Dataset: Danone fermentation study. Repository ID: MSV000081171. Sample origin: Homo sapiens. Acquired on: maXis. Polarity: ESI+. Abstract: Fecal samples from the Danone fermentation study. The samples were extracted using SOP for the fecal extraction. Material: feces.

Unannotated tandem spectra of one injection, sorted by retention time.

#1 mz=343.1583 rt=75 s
163.0760 100
105.0340 20
106.0415 11
164.0791 9
185.0279 4

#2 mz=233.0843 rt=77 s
151.0229 100
77.0379 97
197.0191 88
209.0697 85
105.0317 76
115.0051 64
228.9430 64
95.0479 61

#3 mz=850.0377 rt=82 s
808.0020 100
850.0443 36
809.0002 25
248.9174 11
655.9796 10
319.9371 7
543.9744 6
807.9034 6
285.9398 6
675.9846 6
348.9715 6
337.1193 6
721.0478 6
753.0559 5
471.9457 5
254.9769 5
662.9767 5
552.4816 4
579.4208 4
431.9503 4

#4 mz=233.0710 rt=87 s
197.0117 100
218.0723 91
105.0330 46
215.0224 41
135.1218 40
160.9563 32
163.9887 31
156.9703 30
190.9639 30
181.0077 27
209.0665 27
114.9585 25
230.9318 25
153.1404 21

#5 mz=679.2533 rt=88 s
365.1342 100
337.1056 84
366.1385 32
338.1084 9
367.1392 7
379.9634 5
558.9887 5
233.0846 5
321.9362 5
339.1005 4
379.0814 4
211.1140 4

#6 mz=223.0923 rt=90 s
223.0950 100
201.0517 6
145.9966 6
167.0731 5
201.0974 4
207.1360 4
179.1164 4
162.9978 4
195.1225 4
171.9214 4
182.9836 4
113.9636 3
199.0629 3
203.0809 3
215.0223 3
179.0686 3
179.1521 3

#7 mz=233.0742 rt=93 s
197.0137 100
205.1387 87
215.0113 87
183.0540 85
115.9918 74
150.9697 74
124.9907 72
163.0111 69
209.9633 67
193.9706 64
178.9935 62
134.0974 59
215.0947 59
192.9975 49
136.9328 46
219.0332 46

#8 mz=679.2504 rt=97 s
365.1356 100
337.1033 49
366.1364 25
339.1113 7
202.0458 5
337.0672 4
367.1435 4

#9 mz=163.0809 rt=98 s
105.0331 100
139.9825 41
140.0533 22
151.0405 21
90.9487 16
85.0674 15
77.0032 15
106.0341 15
140.1035 15
83.0474 13
160.0245 13
108.9518 12
126.9562 11
153.0509 11
149.0432 9

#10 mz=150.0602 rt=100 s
105.0334 100
150.0620 82
77.0364 17
97.0399 16
146.0289 16
106.0368 15
122.0208 15
84.9601 13
99.0053 12

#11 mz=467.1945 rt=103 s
467.1912 100
261.9672 12
192.1353 11
306.1072 10
420.9818 10
270.9072 9
303.0481 9
167.0336 9
167.0668 9
337.1020 9
301.0879 8
362.0912 8
183.0994 8
228.9325 7
245.0716 7
261.1286 7
417.8925 7
396.7363 7
143.0148 6
179.0134 6
191.0283 6
156.0056 5

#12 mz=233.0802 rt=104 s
233.0787 100
105.0337 10
191.0379 7
215.0078 6
147.0360 6
209.2109 5
155.0533 4
197.0101 4
218.0708 4
222.0795 4
143.1091 3
154.9897 3
191.9344 3
209.0611 3
109.0981 3
225.2440 2

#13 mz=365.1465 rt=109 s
321.1270 100
124.9441 27
89.0651 22
138.1425 20
182.0513 20
261.1287 20
165.0889 18
148.0067 18
317.9470 18
343.9103 18
149.0560 16
167.0672 16
187.1412 16
307.0272 16
233.0615 15
265.0056 15
304.9139 15
347.1804 15
154.9414 14
352.2565 14
189.8278 14
212.9455 14

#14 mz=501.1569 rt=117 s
501.1609 100
394.7072 9
340.1139 9
241.1405 8
477.4206 7
487.4147 7
205.9994 7
317.0818 7
339.1322 7
399.0944 7
400.4429 7
181.0448 6
186.0857 6
108.0864 6
127.0346 6
274.9816 6
153.0578 5
268.0738 5
365.1408 5
226.0755 5
105.0329 5
340.2222 5

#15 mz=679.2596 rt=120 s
365.1382 100
337.1057 41
366.1389 21
338.0995 7

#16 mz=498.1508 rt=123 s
185.0816 100
498.1486 44
227.0905 17
186.0847 15
153.0562 13
133.0511 12
317.1269 12
209.0819 11
299.1128 9
347.1331 7
281.1032 6
170.0583 5
432.1278 5
197.0782 5
317.0824 5
406.1167 4

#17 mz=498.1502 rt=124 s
185.0813 100
498.1533 33
227.0905 18
281.1077 13
317.1261 12
209.0799 12
347.1363 9
153.0529 8
133.0493 8
453.1339 8
259.0669 6
301.0598 6
154.0623 5
97.0281 5
317.0827 4
228.0946 4

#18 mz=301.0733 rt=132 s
301.0760 100
151.0354 10
220.0780 10
155.0699 8
165.0957 6
239.9547 6
165.1276 6
264.1746 6
183.9965 6
282.1331 6
226.0294 6
251.1927 6
258.0450 6
280.0502 6
271.0130 6
209.0901 5
166.9760 5
252.9255 5
105.0411 5
144.1014 5
153.1519 5
229.0561 5

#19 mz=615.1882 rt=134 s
337.1042 100
301.0807 20
338.1050 16
283.0274 8
323.1180 7
217.0766 6
278.0020 6
404.4882 6
487.9862 6
197.1222 6
203.0836 6
423.1231 5
313.9891 5
258.0073 5
422.1090 5
547.1461 5
319.0754 5
298.1327 5
299.0855 4
356.1901 4
492.2608 4
99.1033 4

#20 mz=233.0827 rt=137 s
105.0338 100
145.0459 39
222.0864 39
197.0016 37
210.0655 37
147.1151 35
177.0100 35
215.1253 32
100.9923 27
215.0285 27
218.0739 27
214.1475 26
207.0242 25
135.0697 24
163.0324 24
186.0057 24
99.9854 23
161.0634 23
195.0266 23
121.1008 21
107.0369 18

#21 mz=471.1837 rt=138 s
471.1833 100
234.0842 16
277.1014 6
371.2223 6
468.1682 6
185.0405 5
411.1392 4
310.1242 4
95.0131 4
157.0473 4
451.7385 4
469.1078 4
259.0882 3
179.0599 3
243.0895 3
269.0859 3
415.1898 3
299.0475 3
389.1099 3
420.1338 3
149.0621 3
233.0320 3

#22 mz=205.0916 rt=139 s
205.0912 100
183.0790 15
161.0668 9
139.0513 8
105.0342 6
202.0240 5
145.0179 4
189.0452 4
177.1075 3
124.0473 3
159.0714 3
195.0350 3
161.0270 3
123.0836 3
199.0461 3
163.0297 2
118.9993 2
164.0323 2
169.0834 2
142.9991 2

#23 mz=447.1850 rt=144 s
447.1890 100
285.1327 22
145.0517 12
376.9891 11
212.1180 11
373.1220 10
390.1014 10
229.0742 10
275.0754 10
296.0580 10
407.0719 10
235.0996 9
170.1090 9
300.1522 9
319.1069 9
422.0455 9
430.7018 9
318.0988 8
86.0991 8
350.1057 8
407.1455 8
445.2403 8

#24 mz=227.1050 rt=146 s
227.1048 100
183.0781 15
161.0663 14
205.0911 8
149.0593 5
209.1637 4
124.9907 3
181.0411 3
206.0955 3
163.0296 3
207.0560 3
215.1255 3
182.1177 2
131.0307 2
148.0555 2
152.0228 2
184.0837 2
218.0936 2
207.0321 2
130.0803 2
145.1017 2
208.0972 2

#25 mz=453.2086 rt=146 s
453.2079 100
140.0678 8
232.1087 6
435.2138 5
363.0259 5
191.0731 5
272.8817 5
149.0428 4
319.0979 4
169.0183 4
247.0919 4
451.2184 4
214.0821 4
260.0902 4
342.0186 4
354.0662 4
356.0613 4
398.9563 4
295.1311 3
359.2408 3
167.0230 3
172.9525 3

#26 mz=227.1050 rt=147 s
227.1047 100
209.1511 38
127.0734 30
205.0928 26
161.0621 25
149.0614 19
187.0279 18
155.1049 14
182.9206 14
207.0573 13
105.0366 12
185.0675 10
126.0412 10
129.0689 10
147.0820 10
148.0566 9
121.0993 9
145.0170 9
177.0656 9
148.0865 8
191.1082 8
209.0802 8

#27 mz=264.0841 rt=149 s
207.1010 100
177.0707 74
226.0910 74
167.1100 70
169.0842 68
232.0526 66
250.0834 66
172.0427 64
169.0087 55
195.0109 55
135.0771 53
187.0269 53
163.1156 51
244.0863 49
210.1559 47
247.2273 47
146.0766 45
213.0340 45
223.1684 45
124.9911 43
167.0262 43
197.0140 43

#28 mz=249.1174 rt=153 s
249.1181 100
227.1048 14
205.0882 9
207.0543 9
161.0652 6
183.0785 5
225.0639 4
189.0427 3
215.0223 3
163.0265 3
167.0728 2
196.0896 2
228.1006 2
157.0594 2
233.0771 2
148.0545 2
95.0511 2
153.0802 2
181.0427 2
178.0470 1
174.0720 1
175.0654 1

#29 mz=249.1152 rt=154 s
249.1150 100
161.0675 11
173.0572 8
191.0697 7
133.0655 7
163.0345 6
240.0178 6
231.1017 6
189.0435 5
192.0737 5
126.0469 5
159.0782 5
110.1328 5
105.0287 5
174.0690 5
216.0311 5
115.0550 4
178.0618 4
193.9922 4
197.0159 4
162.1378 4
209.0415 4

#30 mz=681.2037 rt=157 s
365.1347 100
337.1071 55
366.1388 28
338.1087 15
367.1337 8
367.1888 6
519.1530 5

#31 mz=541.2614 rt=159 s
541.2637 100
498.4985 14
507.5061 7
507.9926 4
337.1021 4
499.0117 3
539.2565 3
516.5318 2
233.0795 2
386.4736 2
129.0777 2
271.1305 2
251.0876 2
276.1049 2
189.1301 2
442.4980 2
276.9867 2
509.4993 2
329.0902 2
285.0490 2
163.0846 2
205.0506 2

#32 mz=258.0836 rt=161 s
258.0836 100
183.1022 11
191.0879 9
231.0015 9
235.9946 9
102.0906 8
126.0583 8
165.0771 8
182.9803 8
232.0889 8
181.0653 7
238.8943 7
238.9171 7
113.9589 7
150.9760 7
220.0856 6
221.1018 6
221.1547 6
98.9767 6
200.9807 6
159.0010 6
173.9989 6

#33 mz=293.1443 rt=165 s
293.1425 100
271.1269 13
249.1187 10
277.0956 7
218.0981 6
139.0503 5
207.0564 5
210.1198 4
234.1323 3
189.0848 3
192.9719 3
163.0268 3
184.0944 3
251.0745 2
161.0659 2
266.9119 2
291.1347 2
166.0882 2
168.0926 2
195.9697 2
134.1305 2
174.0739 2

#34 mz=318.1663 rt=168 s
318.1669 100
316.1587 13
149.0609 7
150.0659 4
315.6579 3
316.6600 3
315.1656 2
151.0974 2
302.7111 2
107.0476 2
279.0896 1
89.0571 1
287.0534 1
119.0066 1
227.1553 1
240.1093 1
228.1204 1
155.0670 1
182.0682 1
85.1044 1
105.0312 1
224.0393 1

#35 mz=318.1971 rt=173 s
89.0596 100
133.0856 86
177.1128 38
102.0678 23
155.0990 23
80.0544 18
124.0812 11
90.0639 8
149.0597 7
146.0945 7
87.0449 7
221.1415 6
111.0748 6
167.0341 6
134.0898 6
150.0632 5
164.1023 5
199.1262 4
222.1455 4

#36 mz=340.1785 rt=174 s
340.1784 100
338.1082 40
163.0756 19
338.1736 6
338.0491 4
337.0953 4
210.1195 4
338.6700 4
211.1226 3
105.0301 3
323.1972 2
150.0994 2
140.9893 2
199.1517 2
207.0252 2
277.0551 2
337.6773 2
145.1027 2
223.0792 2
244.8339 2
265.1494 2

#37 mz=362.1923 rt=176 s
362.1923 100
89.0589 4
360.1873 4
133.0875 3
359.6875 2
144.0794 2
360.6916 1
166.0915 1
163.0752 1
351.7017 1
188.1044 1
221.1413 1
177.1170 1
207.0573 1
210.1151 1
178.1154 1
90.0623 1
352.2018 1
337.6749 1

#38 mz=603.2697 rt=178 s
415.1652 100
263.0806 45
245.0685 33
227.0596 31
433.1776 10
181.0507 10
416.1706 9
365.1472 8
417.1741 8
264.0908 7
260.1036 6
171.0292 6
145.8364 6
337.1067 6
285.1101 5
413.2621 5
233.0776 5
443.1624 5
600.5354 5
319.1213 4
416.1259 4
525.1591 4

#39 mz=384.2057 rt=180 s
384.2055 100
89.0603 7
381.6982 5
166.0913 5
382.2018 4
133.0875 4
210.1157 3
373.2158 2
177.1127 2
144.0768 2
382.7018 2
232.1306 2
373.7133 1
188.1030 1
221.1380 1
174.0750 1
167.0949 1
254.1432 1
175.0948 1
181.0386 1

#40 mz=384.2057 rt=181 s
384.2061 100
381.7007 7
89.0594 6
133.0873 5
382.1966 4
166.0911 3
144.0783 3
188.1040 3
177.1093 2
373.7133 2
373.2131 2
210.1168 1
255.1541 1
382.7011 1
351.2066 1
107.0461 1
189.0988 1
337.6793 1
254.1351 1
145.0150 1
278.1073 1
382.2402 1

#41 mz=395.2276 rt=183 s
89.0596 100
133.0855 74
166.0897 47
144.0769 44
177.1120 41
188.1042 40
210.1170 23
221.1387 17
232.1295 14
155.0985 12
395.2255 10
199.1240 10
90.0628 9
134.0876 7
243.1534 6
87.0430 6
254.1464 6
102.0692 5
80.0540 4
146.0954 4

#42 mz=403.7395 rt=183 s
89.0594 100
133.0869 63
395.2258 62
166.0910 46
188.1015 36
210.1161 31
177.1105 24
144.0768 20
232.1282 19
384.7378 17
395.7358 15
254.1403 15
221.1401 14
384.2365 13
251.0818 11
373.2104 9
276.1583 8
233.0700 8
87.0451 7
381.1974 7
277.0966 7
129.0195 6

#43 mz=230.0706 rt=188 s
230.0707 100
105.0336 46
215.0220 32
197.0128 25
149.0596 19
150.0623 13
179.0028 10
106.0374 7
160.9911 7
207.0546 6
163.0289 5
225.0651 5
181.0366 5
212.0999 5
145.0183 3
216.0270 2
77.0392 2

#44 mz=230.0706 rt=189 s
230.0708 100
105.0336 53
215.0228 45
197.0135 21
149.0621 17
150.0629 10
179.0025 8
163.0267 6
225.0652 6
106.0365 6
160.9914 5
207.0538 5
181.0372 5
145.0188 4
95.0492 3
216.0240 2
180.0097 2

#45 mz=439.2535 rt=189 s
89.0597 100
233.0783 95
133.0856 68
177.1130 42
144.0771 32
166.0908 27
210.1168 19
188.1051 18
221.1378 16
232.1298 10
155.1007 9
265.1650 8
134.0891 7
254.1437 7
102.0671 6
149.0579 6
428.7681 5
428.2591 5
439.2477 5

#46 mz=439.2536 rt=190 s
89.0594 100
133.0853 87
233.0789 81
166.0908 49
188.1038 46
177.1118 45
144.0773 40
210.1173 32
221.1381 24
232.1271 19
199.1250 16
80.0554 15
243.1514 13
265.1677 9
439.2538 9
254.1471 8
155.0984 7
178.1123 7
102.0673 7
175.1016 7
283.1754 6
428.7651 6

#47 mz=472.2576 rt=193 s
472.2576 100
469.2484 13
133.0850 10
210.1139 10
89.0609 10
461.2647 8
469.7526 7
470.2566 6
188.1040 6
461.7662 4
254.1417 4
233.0793 4
166.0909 4
232.1332 3
144.0769 3
276.1541 3
261.1142 3
298.1706 2
177.1125 2
263.1245 2
462.2714 1
240.1285 1

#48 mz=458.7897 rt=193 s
89.0601 100
133.0857 76
177.1126 50
221.1380 35
251.1615 32
166.0903 31
144.0784 21
457.1440 18
188.1040 18
450.2710 12
210.1202 12
243.1510 11
134.0910 9
175.0950 9
199.1263 9
247.0568 8
87.0431 8
233.0706 7
265.1608 6
102.0648 5
348.1339 5
252.1586 5

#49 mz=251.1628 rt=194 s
251.1617 100
215.0287 5
105.0385 4
247.0853 4
99.0768 3
230.0403 3
81.0710 3
147.0798 3
135.0678 3
193.0673 3
219.0494 3
152.0353 3
205.0871 3
118.0694 2
222.1099 2
116.9851 2
204.0191 2
237.2012 2
106.0358 2
123.0829 2
154.9382 2
190.0583 2

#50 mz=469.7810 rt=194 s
89.0592 100
133.0840 94
461.7722 64
166.0943 61
461.2659 59
233.0768 56
177.1113 46
261.1057 40
149.0627 37
197.0133 33
221.1423 25
102.0688 25
447.0985 25
468.2772 24
295.6955 22
263.1193 21
80.0542 20
209.1641 18
210.1196 18
310.0080 18
383.6628 18
342.6956 18

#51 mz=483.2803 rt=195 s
89.0593 100
133.0856 99
177.1126 62
166.0903 50
144.0774 25
221.1413 23
188.1038 22
199.1266 21
210.1154 17
232.1305 14
254.1437 12
243.1526 11
90.0624 8
472.2799 7
239.1464 7
107.0723 7
155.0971 7
168.1072 7
134.0907 6
283.1780 6
483.2846 6
175.0953 5

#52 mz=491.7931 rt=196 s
89.0587 100
483.2812 83
133.0869 68
166.0939 49
177.1118 47
188.1051 35
221.1441 32
210.1204 32
483.7857 30
481.2993 28
254.1476 27
232.1301 23
265.1652 20
484.2867 20
90.0623 19
480.7983 16
87.0424 16
472.7836 16
439.2592 14
399.0436 13
233.0778 13
199.1357 12

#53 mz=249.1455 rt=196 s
249.1466 100
129.0751 15
228.0516 11
173.0153 10
237.0794 10
141.0212 9
221.0831 9
99.0779 8
159.0791 8
209.0629 8
149.0109 8
180.0622 8
122.0698 7
219.1016 7
183.9211 6
241.0837 6
161.0940 6
197.0698 6
163.1089 5
216.0249 5

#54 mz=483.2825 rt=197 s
133.0855 100
89.0589 37
188.1051 23
210.1170 19
481.2645 19
149.0569 17
166.0938 15
177.1089 15
144.0798 14
105.0320 13
428.7664 13
221.1372 12
234.1880 12
179.0031 11
330.1092 11
341.2317 11
160.9903 9
243.1546 9
326.1062 9
338.1174 9
120.0794 9
156.1438 9

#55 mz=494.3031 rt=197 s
89.0602 100
133.0855 99
177.1136 52
155.0983 32
199.1229 25
102.0689 19
221.1401 19
80.0557 13
265.1650 11
243.1510 9
133.0609 6
309.1929 6
124.0820 6
131.0683 6
188.1142 6
459.1229 6
285.0667 5
130.0666 5
177.1765 5
491.6521 5
291.1631 5
483.7728 5

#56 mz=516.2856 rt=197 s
516.2845 100
505.2977 12
513.2841 12
211.1698 11
89.0580 9
144.0771 8
177.1106 8
193.1618 6
514.2753 6
133.0884 6
212.1720 6
513.7756 5
191.1425 3
514.3197 3
221.1435 3
166.0909 3
232.1264 3
188.0987 2
505.7938 2
233.0721 2
163.0594 2
473.5202 2

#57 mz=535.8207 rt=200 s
527.3038 100
133.0877 94
535.8131 70
89.0585 63
166.0887 59
254.1367 39
527.8134 38
276.1570 35
177.1111 33
144.0777 33
210.1186 31
525.3380 26
298.1649 24
232.1352 23
279.1213 21
188.1044 21
533.3065 20
131.0798 19
155.1023 17
348.1155 17
295.1429 16
516.3186 16

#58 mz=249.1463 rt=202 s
249.1476 100
239.2998 13
189.0777 10
79.0542 9
85.0676 9
99.0771 8
117.0742 7
129.0705 7
239.0206 7
179.0016 6
184.9507 6
215.0492 6
83.0787 6
201.0196 6
226.9538 6
216.0316 5
247.0827 5
190.9351 5
191.0194 5
181.0813 5
173.0148 4
235.0452 4

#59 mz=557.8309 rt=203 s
549.3162 100
557.8322 70
133.0859 49
188.1080 46
210.1211 35
259.0869 32
143.9763 29
555.1952 28
550.8116 27
270.3297 25
535.3153 24
166.0886 24
232.1361 24
490.6888 23
527.3179 22
277.0908 22
350.1805 21
412.0797 21
526.3483 21
315.6922 20
415.1920 20
429.0010 20

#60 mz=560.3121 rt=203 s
560.3090 100
133.0849 28
177.1097 18
557.8239 18
265.1681 15
337.1169 13
144.0826 12
366.0312 12
289.1886 11
131.0788 11
208.1032 11
372.0003 11
287.1708 10
405.1247 10
169.0159 10
177.0904 10
143.1076 9
107.0465 9
150.1404 9
173.0217 9
298.1051 9
178.0061 8

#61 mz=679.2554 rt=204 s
365.1349 100
337.1067 49
366.1423 21
338.1104 11

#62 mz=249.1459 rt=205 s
249.1453 100
197.0135 11
212.1661 8
198.0128 7
165.0671 7
165.0873 6
178.1606 6
105.0351 6
167.0814 6
216.0509 6
92.0556 5
194.1096 5
194.8875 4
247.0815 4
109.1017 4

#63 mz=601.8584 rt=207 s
177.1084 100
133.0887 99
601.8552 79
289.1038 71
590.8781 62
593.3536 60
247.0830 58
593.8546 55
337.1052 52
232.1311 48
583.3220 45
599.8878 45
365.1340 43
594.3340 43
466.0761 40
600.3278 40
291.1607 35
407.1509 35
558.9814 34
205.9725 33
241.2018 33
312.8506 33
